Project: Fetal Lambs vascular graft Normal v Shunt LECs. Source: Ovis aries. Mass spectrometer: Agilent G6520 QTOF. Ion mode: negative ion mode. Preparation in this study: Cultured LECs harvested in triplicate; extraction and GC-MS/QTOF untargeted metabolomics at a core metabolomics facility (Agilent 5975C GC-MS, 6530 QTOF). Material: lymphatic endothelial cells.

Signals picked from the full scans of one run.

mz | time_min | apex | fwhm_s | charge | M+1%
280.984 | 29.60 | 1.3e3 | 8 | - | -
295.227 | 29.60 | 8.9e2 | 27 | - | -
484.937 | 29.60 | 8.9e2 | 21 | 3 | 67
196.877 | 29.62 | 1.6e3 | 59 | - | -
171.101 | 29.62 | 9.6e2 | 15 | - | -
134.874 | 29.62 | 8.7e2 | 35 | - | -
277.199 | 29.62 | 8.3e2 | 16 | - | -
180.999 | 29.62 | 8.1e2 | 8 | - | -
339.199 | 29.63 | 1.1e3 | 13 | - | -
218.927 | 29.63 | 1.0e3 | 4 | - | -
181.005 | 29.63 | 8.4e2 | 7 | - | -
168.836 | 29.63 | 8.0e2 | 87 | - | -
330.979 | 29.65 | 1.0e3 | 33 | - | -
233.922 | 29.65 | 8.5e2 | 12 | - | -
247.052 | 29.67 | 9.7e2 | 8 | - | -
291.198 | 29.68 | 1.4e3 | 54 | - | -
174.958 | 29.68 | 1.1e3 | 14 | - | -
266.151 | 29.70 | 1.5e3 | 101 | - | -
241.216 | 29.70 | 1.1e3 | 115 | - | -
280.233 | 29.70 | 1.1e3 | 6 | - | -
985.002 | 29.70 | 8.9e2 | 12 | - | -
496.886 | 29.70 | 8.8e2 | 13 | - | -
475.847 | 29.70 | 8.2e2 | 16 | - | -
395.868 | 29.70 | 8.2e2 | 24 | - | -
258.922 | 29.72 | 1.5e3 | 16 | - | -
434.880 | 29.72 | 8.3e2 | 9 | - | -
1031.014 | 29.72 | 7.7e2 | 113 | - | -
305.220 | 29.73 | 1.3e3 | 18 | - | -
177.043 | 29.73 | 9.4e2 | 11 | - | -
138.019 | 29.73 | 7.6e2 | 55 | - | -
267.147 | 29.75 | 9.7e2 | 24 | - | -
165.005 | 29.75 | 8.2e2 | 7 | - | -
121.038 | 29.77 | 1.5e3 | 12 | - | -
243.967 | 29.77 | 1.3e3 | 76 | - | -
235.180 | 29.77 | 1.2e3 | 26 | - | -
439.115 | 29.77 | 1.2e3 | 78 | - | -
370.869 | 29.77 | 8.5e2 | 13 | - | -
216.924 | 29.78 | 1.4e3 | 44 | - | -
208.934 | 29.78 | 1.3e3 | 43 | - | -
285.098 | 29.78 | 9.6e2 | 10 | - | -
323.012 | 29.78 | 8.0e2 | 8 | - | -
482.943 | 29.78 | 7.7e2 | 24 | - | -
201.113 | 29.80 | 1.4e3 | 203 | - | -
280.236 | 29.80 | 1.4e3 | 12 | - | -
414.837 | 29.80 | 9.2e2 | 5 | - | -
241.970 | 29.80 | 8.0e2 | 7 | - | -
293.184 | 29.82 | 1.4e3 | 56 | - | -
342.960 | 29.82 | 1.2e3 | 93 | - | -
218.923 | 29.82 | 1.1e3 | 10 | - | -
475.840 | 29.82 | 1.0e3 | 19 | - | -
445.185 | 29.82 | 9.8e2 | 6 | 1 | 36
186.971 | 29.82 | 8.8e2 | 7 | - | -
402.975 | 29.82 | 8.0e2 | 8 | - | -
351.227 | 29.82 | 7.8e2 | 14 | - | -
429.241 | 29.82 | 7.7e2 | 12 | - | -
398.854 | 29.83 | 1.0e3 | 11 | - | -
319.232 | 29.83 | 9.7e2 | 27 | - | -
168.835 | 29.85 | 1.2e3 | 32 | - | -
297.150 | 29.85 | 1.1e3 | 19 | - | -
534.809 | 29.85 | 8.4e2 | 37 | - | -
137.037 | 29.85 | 8.2e2 | 13 | - | -
312.173 | 29.85 | 8.1e2 | 39 | - | -
486.943 | 29.85 | 8.1e2 | 38 | - | -
330.986 | 29.85 | 7.7e2 | 9 | - | -
280.976 | 29.87 | 1.1e3 | 10 | - | -
412.833 | 29.88 | 1.3e3 | 11 | - | -
468.888 | 29.88 | 8.3e2 | 10 | - | -
297.155 | 29.90 | 1.1e3 | 13 | - | -
444.943 | 29.90 | 8.1e2 | 27 | - | -
119.135 | 29.92 | 7.9e2 | 64 | - | -
258.920 | 29.93 | 1.6e3 | 74 | - | -
305.217 | 29.93 | 1.5e3 | 34 | - | -
218.925 | 29.95 | 1.1e3 | 11 | - | -
174.958 | 29.95 | 1.1e3 | 13 | - | -
544.959 | 29.95 | 1.0e3 | 27 | - | -
256.901 | 29.95 | 9.4e2 | 20 | - | -
285.095 | 29.95 | 9.0e2 | 6 | - | -
297.243 | 29.95 | 8.4e2 | 26 | - | -
445.251 | 29.95 | 8.2e2 | 10 | - | -
234.919 | 29.95 | 7.8e2 | 28 | - | -
252.903 | 29.97 | 1.3e3 | 32 | - | -
319.229 | 29.97 | 1.2e3 | 66 | - | -
223.023 | 29.97 | 1.1e3 | 39 | - | -
116.962 | 29.98 | 1.3e3 | 86 | - | -
256.897 | 29.98 | 1.3e3 | 43 | - | -
361.004 | 29.98 | 1.0e3 | 9 | - | -
187.007 | 29.98 | 9.5e2 | 5 | - | -
181.004 | 29.98 | 9.4e2 | 12 | - | -
202.030 | 29.98 | 9.2e2 | 24 | - | -
402.972 | 29.98 | 9.0e2 | 7 | - | -
484.944 | 29.98 | 8.0e2 | 19 | - | -
276.947 | 30.00 | 1.5e3 | 41 | - | -
165.004 | 30.00 | 9.0e2 | 15 | - | -
330.982 | 30.00 | 8.1e2 | 13 | - | -
416.808 | 30.00 | 8.0e2 | 17 | - | -
177.038 | 30.02 | 1.1e3 | 16 | - | -
243.965 | 30.02 | 1.1e3 | 6 | - | -
855.978 | 30.02 | 9.8e2 | 57 | - | -
456.833 | 30.02 | 9.1e2 | 12 | - | -
249.974 | 30.03 | 8.1e2 | 31 | - | -
434.875 | 30.05 | 9.3e2 | 20 | - | -
354.852 | 30.05 | 8.3e2 | 26 | - | -
398.856 | 30.05 | 8.2e2 | 6 | - | -
544.968 | 30.05 | 8.2e2 | 11 | - | -
258.918 | 30.07 | 1.5e3 | 8 | - | -
305.215 | 30.07 | 1.4e3 | 7 | - | -
269.245 | 30.07 | 9.3e2 | 33 | - | -
323.008 | 30.07 | 9.1e2 | 17 | - | -
194.933 | 30.08 | 1.2e3 | 12 | - | -
365.018 | 30.08 | 8.3e2 | 24 | - | -
253.024 | 30.08 | 8.1e2 | 30 | - | -
412.837 | 30.10 | 1.5e3 | 16 | - | -
883.006 | 30.10 | 1.0e3 | 10 | - | -
218.923 | 30.12 | 1.2e3 | 4 | - | -
780.027 | 30.12 | 1.1e3 | 131 | - | -
470.888 | 30.12 | 8.6e2 | 15 | - | -
424.837 | 30.12 | 8.2e2 | 43 | - | -
468.891 | 30.13 | 9.6e2 | 5 | - | -
243.968 | 30.15 | 1.2e3 | 8 | - | -
181.004 | 30.15 | 1.0e3 | 11 | - | -
342.963 | 30.15 | 1.0e3 | 22 | - | -
350.844 | 30.17 | 9.4e2 | 17 | - | -
443.261 | 30.18 | 7.7e2 | 9 | - | -
177.041 | 30.20 | 1.2e3 | 34 | - | -
218.926 | 30.20 | 1.2e3 | 7 | - | -
267.149 | 30.20 | 8.1e2 | 10 | - | -
121.037 | 30.22 | 1.3e3 | 8 | - | -
202.986 | 30.22 | 1.1e3 | 6 | - | -
285.098 | 30.22 | 9.2e2 | 16 | - | -
439.119 | 30.22 | 9.0e2 | 15 | - | -
866.996 | 30.22 | 8.1e2 | 6 | - | -
472.874 | 30.22 | 7.6e2 | 15 | - | -
361.011 | 30.23 | 1.0e3 | 48 | - | -
1016.988 | 30.23 | 9.7e2 | 144 | - | -
397.862 | 30.23 | 7.7e2 | 35 | - | -
235.181 | 30.25 | 1.2e3 | 20 | - | -
256.902 | 30.25 | 1.2e3 | 7 | - | -
243.965 | 30.25 | 1.1e3 | 7 | - | -
174.955 | 30.25 | 9.8e2 | 11 | - | -
194.936 | 30.27 | 1.5e3 | 12 | - | -
445.187 | 30.27 | 1.2e3 | 14 | - | -
855.983 | 30.27 | 8.9e2 | 37 | - | -
196.980 | 30.27 | 7.7e2 | 11 | - | -
691.977 | 30.28 | 1.2e3 | 86 | - | -
295.228 | 30.28 | 8.8e2 | 14 | - | -
370.875 | 30.28 | 7.7e2 | 34 | - | -
243.968 | 30.30 | 1.4e3 | 23 | - | -
116.070 | 30.30 | 1.1e3 | 28 | - | -
165.006 | 30.30 | 9.8e2 | 13 | - | -
158.919 | 30.30 | 8.1e2 | 59 | - | -
969.001 | 30.32 | 1.1e3 | 252 | - | -
241.972 | 30.32 | 9.2e2 | 31 | - | -
351.226 | 30.32 | 8.1e2 | 25 | - | -
218.924 | 30.35 | 1.4e3 | 33 | - | -
222.027 | 30.35 | 1.1e3 | 54 | - | -
241.216 | 30.35 | 1.0e3 | 32 | - | -
404.981 | 30.35 | 7.7e2 | 14 | - | -
116.073 | 30.37 | 1.4e3 | 102 | - | -
173.958 | 30.37 | 1.0e3 | 70 | - | -
414.836 | 30.37 | 9.4e2 | 9 | - | -
194.932 | 30.38 | 1.4e3 | 5 | - | -
280.236 | 30.38 | 1.4e3 | 23 | - | -
297.152 | 30.38 | 1.2e3 | 50 | - | -
297.243 | 30.38 | 8.5e2 | 29 | - | -
438.854 | 30.40 | 1.5e3 | 29 | - | -
882.996 | 30.40 | 1.2e3 | 193 | - | -
172.830 | 30.40 | 1.0e3 | 69 | - | -
323.008 | 30.40 | 9.1e2 | 23 | - | -
484.940 | 30.40 | 8.6e2 | 22 | - | -
267.145 | 30.40 | 7.9e2 | 12 | - | -
278.944 | 30.42 | 1.4e3 | 92 | - | -
994.030 | 30.42 | 1.1e3 | 218 | - | -
269.246 | 30.43 | 8.7e2 | 18 | - | -
137.039 | 30.43 | 8.1e2 | 12 | - | -
203.008 | 30.45 | 1.1e3 | 9 | - | -
280.233 | 30.45 | 1.0e3 | 7 | - | -
208.073 | 30.45 | 9.6e2 | 8 | - | -
339.200 | 30.47 | 1.1e3 | 28 | - | -
434.879 | 30.47 | 1.0e3 | 23 | - | -
249.150 | 30.47 | 7.8e2 | 18 | - | -
278.947 | 30.48 | 1.2e3 | 8 | - | -
1008.027 | 30.48 | 1.1e3 | 33 | - | -
165.002 | 30.48 | 8.9e2 | 18 | - | -
474.842 | 30.50 | 1.6e3 | 18 | 1 | 48
293.188 | 30.50 | 1.2e3 | 9 | - | -
277.200 | 30.50 | 1.1e3 | 13 | - | -
486.944 | 30.50 | 7.7e2 | 13 | - | -
194.889 | 30.52 | 1.6e3 | 8 | - | -
412.836 | 30.52 | 1.4e3 | 10 | - | -
161.004 | 30.53 | 9.2e2 | 14 | - | -
171.102 | 30.55 | 9.6e2 | 8 | - | -
247.054 | 30.55 | 9.1e2 | 29 | - | -
310.904 | 30.55 | 8.2e2 | 18 | - | -
208.070 | 30.57 | 1.5e3 | 70 | - | -
402.977 | 30.57 | 1.2e3 | 92 | - | -
187.007 | 30.57 | 9.5e2 | 33 | - | -
233.045 | 30.58 | 1.6e3 | 12 | - | -
252.903 | 30.58 | 1.3e3 | 45 | - | -
285.100 | 30.58 | 1.0e3 | 21 | - | -
470.878 | 30.58 | 9.9e2 | 9 | - | -
